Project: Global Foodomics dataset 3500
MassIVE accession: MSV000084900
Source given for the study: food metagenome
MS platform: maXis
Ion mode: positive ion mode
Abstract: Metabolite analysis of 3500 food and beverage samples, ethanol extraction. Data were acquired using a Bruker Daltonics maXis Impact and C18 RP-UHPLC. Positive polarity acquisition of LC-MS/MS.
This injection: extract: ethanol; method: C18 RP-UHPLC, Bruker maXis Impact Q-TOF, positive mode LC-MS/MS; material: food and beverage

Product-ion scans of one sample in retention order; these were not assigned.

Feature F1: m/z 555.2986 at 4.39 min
- 245.1165   100
- 246.1208   15
- 259.1601   14
- 70.0672   12
- 120.0827   9
- 287.1540   9
- 261.1634   9
- 505.3014   9
- 550.3242   9
- 522.3281   8
- 233.1698   8
- 451.2527   8
- 434.2210   7
- 217.1357   6
- 423.2594   6
- 523.3284   6
- 199.1808   4
- 276.1870   4
- 551.3212   4
- 549.3347   4
- 295.1648   4
- 406.2365   4
- 452.2579   4
- 533.2927   3
- 86.0989   3

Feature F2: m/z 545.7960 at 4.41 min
- 120.0830   100
- 403.1802   60
- 272.1376   23
- 279.1737   16
- 101.0726   16
- 255.1109   15
- 293.1658   15
- 371.1938   15
- 191.1205   15
- 404.1851   15
- 375.1855   14
- 202.0943   11
- 70.0673   10
- 121.0864   9
- 386.1543   9
- 315.1816   9
- 188.0980   7
- 219.1169   7
- 132.1019   7
- 407.2153   6
- 112.0896   6
- 406.7093   6
- 371.7005   6
- 500.2345   5
- 273.1443   5
- 251.1252   5
- 172.1120   5
- 358.1568   5

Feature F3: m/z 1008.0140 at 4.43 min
- 1008.0102   100
- 415.2412   40
- 211.1479   30
- 953.5494   16
- 183.1519   14
- 325.1964   13
- 212.1074   12
- 416.2421   11
- 535.3278   9
- 546.2800   8
- 905.9665   8
- 845.9277   7
- 954.5457   7
- 951.4836   6
- 422.2448   6
- 318.1901   6
- 905.4563   6
- 845.4265   5
- 989.5625   5
- 972.5454   4
- 971.5392   4
- 308.1657   4
- 188.0731   3
- 903.4346   3
- 355.1973   3
- 566.3079   3
- 822.4501   3
- 923.4838   3

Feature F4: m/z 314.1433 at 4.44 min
- 177.0579   100
- 145.0308   63
- 121.0665   61
- 149.0625   17
- 117.0349   15
- 103.0567   8
- 146.0343   7
- 178.0617   5
- 122.0688   4
- 156.0777   4
- 314.1437   4
- 93.0706   3
- 157.0862   3

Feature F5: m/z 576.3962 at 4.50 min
- 576.3966   100
- 558.3868   6
- 253.1948   6
- 271.2053   6
- 435.2768   4
- 574.3766   3
- 560.4070   3
- 159.1217   3
- 157.1029   3
- 126.1294   3
- 114.0937   3
- 559.3931   3
- 121.1018   3
- 173.1348   3
- 574.2996   3
- 255.2186   2
- 561.4061   2
- 140.1087   2
- 433.2703   2

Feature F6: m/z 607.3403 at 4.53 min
- 230.1169   100
- 337.2287   32
- 592.3930   24
- 365.2253   18
- 185.1676   17
- 213.1627   14
- 252.1362   13
- 183.1526   12
- 213.0876   11
- 136.0769   10
- 231.1203   10
- 217.1350   9
- 245.1305   9
- 338.2343   8
- 133.0646   8
- 593.3932   8
- 399.2094   7
- 155.0851   7
- 70.0674   7
- 594.3338   6
- 240.1736   5
- 261.1274   5
- 186.1727   4
- 430.3357   4
- 408.1985   4
- 473.2761   4
- 368.2393   4
- 581.3569   3

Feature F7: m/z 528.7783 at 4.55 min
- 528.7783   100
- 416.3586   29
- 457.2116   12
- 417.3616   9
- 519.7737   9
- 145.0520   8
- 520.2720   8
- 255.2147   6
- 457.7127   5
- 161.1350   5
- 127.0421   4
- 85.0313   3
- 97.0302   3
- 163.0622   3
- 115.0411   3
- 520.7737   3
- 133.0516   3
- 273.2257   3
- 458.2157   2
- 114.0941   2
- 435.2823   2
- 147.1207   2
- 462.7552   1
- 146.0566   1
- 418.3622   1
- 256.2172   1
- 126.1310   1
- 124.1145   1

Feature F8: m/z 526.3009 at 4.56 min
- 416.3582   100
- 457.2125   39
- 519.7742   34
- 417.3611   31
- 145.0518   26
- 520.2714   23
- 255.2136   19
- 97.0307   14
- 127.0408   13
- 161.1350   13
- 85.0305   13
- 457.7153   12
- 115.0419   11
- 163.0639   11
- 133.0501   8
- 418.3658   7
- 273.2236   7
- 520.7701   7
- 114.0933   7
- 147.1205   6
- 398.3478   6
- 256.2184   5
- 462.7593   5
- 126.1289   5
- 458.2166   4
- 435.2800   3
- 241.0740   3
- 145.1026   3

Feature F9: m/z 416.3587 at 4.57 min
- 416.3582   100
- 273.2256   22
- 161.1353   19
- 398.3471   14
- 255.2146   11
- 399.3503   5
- 274.2277   4
- 147.1179   4
- 162.1385   4
- 159.1191   3
- 114.0932   3
- 256.2199   2
- 107.0886   2
- 149.1352   1
- 133.1017   1
- 151.1160   1
- 126.1251   1
- 173.1373   1
- 124.1168   1
- 145.1017   1

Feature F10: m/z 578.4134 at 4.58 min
- 578.4134   100
- 255.2156   13
- 560.4014   7
- 161.1349   4
- 561.4066   3
- 435.2801   3
- 273.2261   3
- 256.2200   3
- 114.0931   2
- 404.7319   2
- 147.1202   2
- 436.2822   1
- 91.0406   1
- 390.7380   1
- 145.0509   1
- 183.1511   1
- 576.4016   1
- 126.1311   1
- 86.0988   1
- 391.2339   1
- 405.2391   1
- 159.1186   1
- 155.0863   1
- 124.1153   1
- 274.2300   1
- 562.4029   1
- 85.0301   1
- 145.1060   1

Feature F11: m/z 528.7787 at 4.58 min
- 528.7790   100
- 416.3601   26
- 457.2125   10
- 519.7734   9
- 145.0506   9
- 417.3618   9
- 255.2137   7
- 457.7129   6
- 520.2691   6
- 127.0401   6
- 85.0307   4
- 115.0409   4
- 273.2262   4
- 97.0306   4
- 161.1346   4
- 520.7722   4
- 256.2195   2
- 163.0639   2
- 435.2762   2
- 458.2175   2
- 253.1685   2
- 244.0969   2
- 114.0947   2
- 398.3425   1
- 313.1583   1
- 124.1148   1
- 462.7628   1
- 73.0305   1

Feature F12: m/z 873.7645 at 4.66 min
- 415.2416   100
- 188.0739   95
- 183.1523   70
- 718.3525   62
- 205.1003   53
- 211.1473   47
- 318.1875   33
- 416.2419   28
- 605.2721   25
- 212.1066   23
- 719.3514   20
- 159.0945   20
- 534.2267   18
- 690.3621   16
- 465.2275   16
- 70.0678   15
- 513.7552   13
- 189.0775   13
- 556.7960   13
- 570.8022   12
- 206.1020   12
- 546.2835   11
- 606.2657   11
- 169.1006   10
- 403.1986   9
- 720.3567   8
- 514.2626   8
- 408.2042   8

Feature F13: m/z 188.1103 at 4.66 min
- 145.0910   100
- 173.0860   17
- 144.0841   12
- 146.0926   7

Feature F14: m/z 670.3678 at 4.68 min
- 622.0378   100
- 670.3674   31
- 623.0402   23
- 120.0820   9
- 86.0991   9
- 225.1263   9
- 484.2576   6
- 540.0210   6
- 121.0857   5
- 558.0269   4
- 626.0349   3
- 281.1138   3
- 183.1530   3
- 664.3636   3
- 567.9946   3
- 573.3347   3
- 243.1403   3

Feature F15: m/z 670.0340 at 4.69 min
- 622.0380   100
- 623.0424   16
- 670.0327   15
- 120.0836   8
- 540.0103   6
- 86.0984   4
- 624.0433   4
- 243.1349   3

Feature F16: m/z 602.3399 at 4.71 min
- 120.0832   100
- 403.1831   47
- 371.1940   46
- 406.7133   33
- 245.1889   33
- 293.1686   26
- 371.6951   23
- 86.0986   21
- 585.3259   20
- 101.0734   20
- 407.2168   15
- 307.1639   15
- 272.1401   13
- 404.1829   11
- 121.0879   11
- 233.1692   10
- 586.3259   9
- 219.1161   9
- 375.1890   8
- 255.1129   7
- 200.1068   7
- 386.1566   7
- 202.0951   7
- 251.1250   7
- 188.0975   7
- 407.7155   7
- 132.1037   7
- 191.1204   7

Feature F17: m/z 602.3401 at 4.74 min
- 120.0831   100
- 371.1956   54
- 403.1814   42
- 86.0984   36
- 585.3242   34
- 245.1904   29
- 101.0731   25
- 371.6959   22
- 293.1664   22
- 272.1388   22
- 406.7118   21
- 147.0792   17
- 307.1634   17
- 211.1485   15
- 132.1058   13
- 233.1669   13
- 472.2647   13
- 130.0537   13
- 407.2130   12
- 191.1216   12
- 404.1868   11
- 84.0466   11
- 183.1488   10
- 260.1659   10
- 586.3312   9
- 202.0945   9
- 121.0871   9
- 188.0978   9

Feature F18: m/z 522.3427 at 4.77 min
- 251.1550   100
- 364.2409   89
- 147.0788   69
- 130.0523   65
- 211.1488   39
- 376.2036   37
- 260.1650   34
- 183.1521   28
- 252.1560   20
- 86.0990   16
- 234.1305   15
- 166.0635   15
- 365.2389   15
- 223.1595   14
- 324.2332   11
- 461.2921   11
- 308.1994   9
- 110.0734   9
- 70.0678   9
- 421.2847   9
- 377.2067   8
- 184.1571   8
- 243.1413   8
- 235.1304   7
- 84.0464   7
- 212.1566   6
- 178.1390   6
- 392.2365   6

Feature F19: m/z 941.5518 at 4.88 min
- 941.5499   100
- 292.1346   82
- 421.1791   65
- 136.0785   41
- 441.3152   27
- 181.1017   26
- 730.3868   23
- 825.9685   20
- 730.9640   19
- 231.1749   18
- 731.4667   18
- 826.4678   18
- 422.1836   17
- 883.0116   16
- 882.5096   16
- 293.1380   14
- 211.1503   13
- 169.1371   12
- 615.8832   12
- 275.1083   12
- 617.3046   12
- 197.1325   11
- 258.1124   11
- 731.3937   11
- 826.9695   10
- 310.2178   9
- 616.3810   9
- 442.3189   9

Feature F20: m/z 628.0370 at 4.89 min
- 136.0788   100
- 292.1359   76
- 231.1750   45
- 181.0997   43
- 421.1813   39
- 86.0986   30
- 169.1373   28
- 197.1334   21
- 275.1086   18
- 258.1120   15
- 293.1380   14
- 70.0669   13
- 183.1540   12
- 118.0888   12
- 510.8131   12
- 211.1484   10
- 404.1530   10
- 264.1389   9
- 617.3019   9
- 422.1823   9
- 182.1056   9
- 280.1695   9
- 137.0822   8
- 625.0406   8
- 310.2184   8
- 616.3836   7
- 241.0840   7
- 598.8405   7

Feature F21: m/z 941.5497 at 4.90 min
- 292.1346   100
- 941.5493   95
- 421.1794   72
- 136.0784   50
- 181.1005   33
- 441.3156   31
- 231.1757   20
- 730.3888   20
- 730.9649   19
- 211.1489   19
- 825.9646   18
- 197.1321   17
- 731.4647   17
- 422.1803   17
- 275.1074   17
- 617.3019   15
- 882.5094   15
- 826.4690   15
- 293.1374   14
- 169.1375   14
- 258.1141   13
- 615.8814   12
- 883.0071   12
- 324.2358   12
- 731.9653   11
- 310.2195   10
- 795.4866   10
- 183.1516   10

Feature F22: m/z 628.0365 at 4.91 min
- 136.0782   100
- 292.1335   76
- 181.1006   56
- 421.1789   41
- 86.0985   31
- 275.1095   29
- 197.1320   27
- 231.1747   27
- 183.1518   23
- 258.1133   21
- 169.1363   19
- 118.0887   14
- 422.1843   14
- 293.1383   13
- 211.1478   13
- 264.1391   12
- 625.0424   12
- 510.8162   11
- 230.1166   10
- 617.3039   10
- 497.3142   9
- 147.0488   9
- 137.0815   9
- 310.2236   9
- 496.8102   9
- 70.0671   8
- 511.3076   7
- 120.0857   7

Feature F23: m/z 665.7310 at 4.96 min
- 622.0394   100
- 623.0435   16
- 249.1655   15
- 405.2202   13
- 534.2661   13
- 231.1754   10
- 136.0782   8
- 169.1382   7
- 277.1602   6
- 230.1124   5
- 540.0170   5
- 86.0995   5
- 258.1117   4
- 559.3455   4
- 292.1340   4
- 101.0724   3
- 197.1312   3
- 212.1063   3
- 183.1558   3
- 211.1450   3
- 137.0775   3
- 510.8081   3

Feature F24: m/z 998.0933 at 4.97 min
- 998.0928   100
- 405.2210   56
- 534.2661   50
- 258.1123   31
- 441.3157   29
- 249.1649   24
- 730.3886   18
- 843.4753   18
- 535.2687   18
- 277.1598   18
- 292.1338   17
- 731.4647   16
- 882.5103   16
- 730.9617   15
- 939.0542   15
- 939.5568   14
- 101.0734   12
- 211.1477   12
- 231.1754   12
- 421.1776   12
- 883.0076   12
- 406.2252   11
- 230.1198   11
- 324.2343   10
- 136.0788   10
- 506.2707   10
- 844.4772   9
- 940.0553   8

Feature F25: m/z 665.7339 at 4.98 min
- 622.0395   100
- 249.1648   22
- 86.0988   22
- 136.0791   21
- 231.1741   20
- 623.0467   19
- 258.1160   19
- 405.2172   16
- 169.1361   12
- 197.1339   10
- 534.2620   9
- 277.1615   9
- 292.1339   8
- 421.1799   8
- 101.0737   8
- 183.1510   8
- 250.1714   6
- 230.1171   5
- 232.1825   5
- 449.1768   5
- 540.0154   5
- 211.1477   4
- 351.2186   4
- 616.3669   4
- 326.1778   4
- 496.8079   4
- 406.2258   4
- 441.3151   4

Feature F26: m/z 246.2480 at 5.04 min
- 246.2482   100
- 228.2367   19
- 106.0894   10
- 102.0956   9
- 88.0775   8
- 202.2215   5
- 229.2394   2
- 175.0420   2
- 89.0813   2

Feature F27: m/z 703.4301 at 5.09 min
- 227.1808   100
- 231.1758   95
- 136.0793   91
- 292.1352   78
- 86.0993   63
- 199.1858   60
- 647.3511   49
- 258.1132   38
- 421.1795   37
- 181.1015   32
- 169.1371   29
- 534.2643   25
- 197.1313   21
- 407.2724   20
- 183.1524   20
- 118.0901   20
- 390.2452   20
- 518.3107   20
- 211.1485   19
- 648.3561   18
- 405.2233   16
- 232.1780   15
- 654.3844   14
- 293.1386   13
- 619.3574   12
- 324.2364   12
- 683.4127   11
- 228.1865   11

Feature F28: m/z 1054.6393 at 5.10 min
- 1054.6378   100
- 647.3528   71
- 292.1362   36
- 227.1802   35
- 421.1817   33
- 518.3087   30
- 441.3182   29
- 136.0792   23
- 648.3539   22
- 199.1844   21
- 956.5610   20
- 534.2667   19
- 258.1136   19
- 390.2465   19
- 619.3581   14
- 939.5579   13
- 211.1479   13
- 940.0555   11
- 939.0557   10
- 995.5953   10
- 996.1057   10
- 407.2744   10
- 843.4813   10
- 324.2363   10
- 181.1008   10
- 941.0432   9
- 730.9692   9
- 442.3232   9

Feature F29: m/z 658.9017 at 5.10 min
- 251.1566   100
- 364.2430   92
- 292.1358   74
- 205.1017   69
- 188.0762   69
- 211.1495   50
- 574.3773   44
- 324.2368   28
- 183.1550   26
- 308.2024   24
- 376.2039   24
- 159.0954   23
- 575.3802   23
- 336.2209   22
- 242.1570   21
- 252.1571   20
- 223.1604   20
- 534.3700   20
- 234.1300   19
- 365.2463   19
- 421.2921   17
- 166.0669   17
- 293.1371   17
- 420.1944   16
- 216.1022   15
- 452.2933   15
- 246.1288   15
- 546.3892   14

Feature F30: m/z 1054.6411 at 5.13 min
- 1054.6447   100
- 647.3504   55
- 292.1362   43
- 421.1790   39
- 136.0800   30
- 441.3168   28
- 227.1812   24
- 518.3118   23
- 258.1145   23
- 534.2646   19
- 199.1864   16
- 939.5489   16
- 390.2473   16
- 407.2730   15
- 648.3578   14
- 731.4667   14
- 619.3604   13
- 940.0552   13
- 843.4729   12
- 519.3097   12
- 442.3199   12
- 405.2246   11
- 995.6020   11
- 211.1485   11
- 324.2348   10
- 939.0482   10
- 228.1869   10
- 996.0980   10

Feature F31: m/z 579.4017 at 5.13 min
- 273.2270   100
- 417.3436   26
- 255.2162   21
- 274.2302   20
- 161.1344   18
- 418.3519   8
- 147.1216   6
- 145.0512   4
- 256.2219   3
- 424.2195   3
- 577.3501   3
- 133.1011   3

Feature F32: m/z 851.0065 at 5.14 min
- 437.2120   100
- 409.2162   65
- 169.1379   62
- 231.1758   58
- 338.1429   57
- 441.3176   45
- 550.3011   39
- 211.1498   39
- 438.2158   28
- 183.1532   27
- 324.2384   20
- 607.3228   16
- 551.3005   16
- 735.9190   16
- 630.8542   15
- 86.0993   14
- 679.8827   14
- 711.4096   13
- 310.2197   13
- 461.2746   11
- 410.2197   11
- 683.4146   11
- 736.4229   11
- 617.3581   11
- 197.1338   10
- 170.1405   10
- 631.3544   10
- 442.3241   9

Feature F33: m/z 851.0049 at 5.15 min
- 437.2122   100
- 338.1413   69
- 169.1383   65
- 409.2181   62
- 231.1746   60
- 441.3165   40
- 550.2986   37
- 183.1540   32
- 438.2163   27
- 211.1490   26
- 86.0999   18
- 197.1312   18
- 324.2348   16
- 551.3027   15
- 70.0684   15
- 607.3224   14
- 630.8546   14
- 410.2196   14
- 339.1479   11
- 730.9637   11
- 631.3557   11
- 736.4323   11
- 824.4894   11
- 735.9293   10
- 461.2820   10
- 615.8866   10
- 679.3760   9
- 442.3214   9

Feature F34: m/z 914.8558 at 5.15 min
- 583.3367   100
- 475.2295   93
- 653.3733   89
- 227.1084   72
- 453.2562   56
- 326.1786   51
- 340.1682   43
- 638.3629   34
- 654.3761   33
- 476.2390   29
- 249.1307   28
- 635.3688   27
- 584.3356   25
- 455.2756   23
- 636.3533   22
- 342.1880   22
- 908.4988   20
- 540.2921   20
- 296.2056   18
- 197.1317   17
- 809.4391   17
- 639.3651   17
- 199.1124   16
- 150.0620   16
- 395.2755   16
- 298.1840   15
- 226.1266   15
- 327.1815   14

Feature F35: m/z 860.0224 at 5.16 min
- 341.1875   100
- 437.2136   88
- 231.1769   60
- 409.2182   47
- 244.1318   44
- 338.1409   41
- 441.3225   33
- 169.1382   31
- 120.0791   27
- 324.2315   26
- 550.3035   26
- 86.0976   26
- 735.9246   20
- 438.2148   19
- 812.9593   18
- 741.9640   18
- 211.1475   17
- 234.1268   17
- 410.2335   17
- 197.1340   17
- 803.4545   17
- 616.8422   16
- 342.1893   16
- 679.3782   16
- 813.4650   16
- 245.1395   15
- 341.1480   15
- 251.1586   14

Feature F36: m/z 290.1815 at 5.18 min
- 137.0638   100
- 138.0961   20
- 290.1815   14
- 135.0471   11
- 138.0671   11
- 154.1276   8
- 288.1663   6

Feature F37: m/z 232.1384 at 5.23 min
- 204.1068   100
- 189.0828   35
- 232.1388   19
- 175.1031   15
- 176.1114   12
- 205.1105   11
- 161.0865   9
- 162.0949   9
- 135.1079   7
- 158.1016   7
- 203.0993   5
- 174.0963   5
- 160.0785   4
- 146.1003   4
- 148.1173   3
- 134.1003   3

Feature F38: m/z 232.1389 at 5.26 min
- 204.1069   100
- 189.0833   33
- 176.1128   15
- 175.1039   14
- 162.0959   12
- 232.1394   11
- 205.1110   9
- 146.1020   9
- 161.0861   8
- 203.0988   5
- 135.1063   5
- 174.0975   5
- 134.0965   4
- 158.1019   3
- 160.0768   3
- 190.0896   3

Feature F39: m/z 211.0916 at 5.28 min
- 193.0806   100
- 211.0916   97
- 169.0801   91
- 167.0657   20
- 194.0836   12
- 168.0722   10
- 185.0748   7
- 192.0702   6
- 140.0513   6
- 170.0793   5
- 115.0564   3
- 166.0688   3

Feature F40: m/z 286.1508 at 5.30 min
- 203.0747   100
- 137.0630   40
- 143.0520   22
- 171.0482   21
- 201.0594   20
- 115.0570   13
- 160.0549   10
- 188.0500   9
- 175.0793   8
- 152.1110   7
- 204.0805   7
- 161.0640   6
- 135.0449   5
- 146.0403   4
- 112.0775   4
- 132.0598   3

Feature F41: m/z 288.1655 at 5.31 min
- 203.0755   100
- 137.0629   34
- 171.0471   21
- 143.0520   17
- 115.0563   12
- 201.0588   11
- 288.1667   11
- 175.0781   11
- 204.0795   11
- 160.0560   10
- 161.0633   8
- 188.0510   7
- 152.1084   5
- 135.0468   4
- 147.0840   4
- 144.0561   4
- 132.0605   4
- 151.1026   3
- 138.0686   3
- 172.0508   3

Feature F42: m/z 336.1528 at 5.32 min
- 188.0974   100
- 149.0620   47
- 336.1548   11
- 189.1003   9
- 146.0721   8
- 121.0688   5

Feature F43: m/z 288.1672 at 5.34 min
- 203.0752   100
- 137.0618   38
- 201.0608   32
- 171.0491   22
- 143.0518   17
- 115.0572   16
- 204.0799   14
- 135.0479   14
- 160.0550   13
- 188.0518   11
- 161.0628   11
- 288.1646   11
- 175.0808   10
- 152.1115   8
- 202.0545   6
- 144.0530   5
- 112.0820   4
- 133.0684   4
- 151.1011   4
- 131.0521   4
- 147.0840   4
- 172.0526   3
- 189.0581   3
- 286.1596   3

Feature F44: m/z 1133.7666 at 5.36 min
- 116.0742   100
- 229.1607   44
- 86.0984   38
- 143.1208   29
- 187.1488   25
- 136.0795   23
- 1120.5160   21
- 1120.0125   18
- 1120.2565   18
- 1129.5156   16
- 1133.7719   16
- 1120.7577   12
- 1121.0056   11
- 171.1166   11
- 272.1630   11
- 1129.7571   11
- 1129.2596   10
- 1129.0197   10
- 1112.5035   10
- 1113.0084   9
- 1084.2318   9
- 1104.9900   9
- 1113.5070   8
- 230.1626   8
- 215.1445   8
- 1048.9860   8
- 1084.4885   7
- 117.0774   7

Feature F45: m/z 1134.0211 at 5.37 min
- 116.0735   100
- 86.1000   44
- 136.0787   30
- 229.1600   28
- 143.1223   24
- 1134.0184   18
- 1120.2656   15
- 1129.2712   15
- 171.1187   13
- 1120.5066   12
- 1120.0088   12
- 187.1523   11
- 1129.5330   10
- 1112.7506   10
- 244.1008   9
- 1120.7716   9
- 1129.7634   9
- 1080.2428   7
- 1121.0010   7
- 117.0756   7
- 1125.0084   6
- 1115.7620   6
- 1113.0096   6
- 1113.5081   6
- 1121.2570   6
- 1119.7526   6
- 1091.7479   6
- 1128.7665   5

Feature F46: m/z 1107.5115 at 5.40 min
- 116.0734   100
- 143.1215   71
- 86.0991   53
- 136.0794   41
- 229.1606   35
- 1107.5082   31
- 187.1478   19
- 171.1174   17
- 244.0973   16
- 1079.2302   15
- 1078.4957   12
- 254.1548   11
- 272.1661   10
- 1079.0055   10
- 70.0680   9
- 144.1267   8
- 1071.7401   8
- 1075.2208   8
- 230.1569   7
- 215.1423   7
- 1071.4963   7
- 211.1899   7
- 197.1341   7
- 120.0826   7
- 200.1463   7
- 239.1793   7
- 1070.4828   6
- 117.0759   6

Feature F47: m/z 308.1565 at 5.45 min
- 188.0972   100
- 189.1003   18
- 121.0674   11
- 104.0507   6

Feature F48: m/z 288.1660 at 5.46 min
- 203.0749   100
- 137.0624   38
- 143.0514   33
- 201.0585   33
- 171.0485   26
- 135.0464   13
- 161.0623   13
- 204.0779   12
- 175.0781   12
- 288.1673   11
- 115.0579   11
- 160.0522   10
- 188.0500   9
- 152.1096   7
- 112.0777   6
- 172.0542   6
- 202.0620   6
- 138.0927   5
- 138.0673   5
- 173.0631   5
- 144.0590   4
- 131.0478   4

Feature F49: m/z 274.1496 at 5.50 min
- 135.0477   100
- 274.1497   21
- 124.0798   16
- 136.0501   10
- 195.1461   7
- 167.1480   6
- 137.0935   4
- 139.1051   3

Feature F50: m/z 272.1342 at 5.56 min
- 201.0595   100
- 135.0472   46
- 143.0525   30
- 115.0571   25
- 171.0479   23
- 272.1342   17
- 202.0627   11
- 173.0635   10
- 159.0483   8
- 136.0514   3
- 137.0868   3

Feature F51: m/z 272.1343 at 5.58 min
- 201.0594   100
- 135.0471   51
- 143.0527   32
- 115.0571   28
- 171.0483   25
- 272.1345   13
- 173.0639   11
- 202.0629   11
- 159.0485   7
- 137.0869   4
- 144.0552   4
- 136.0504   4
- 172.0525   3
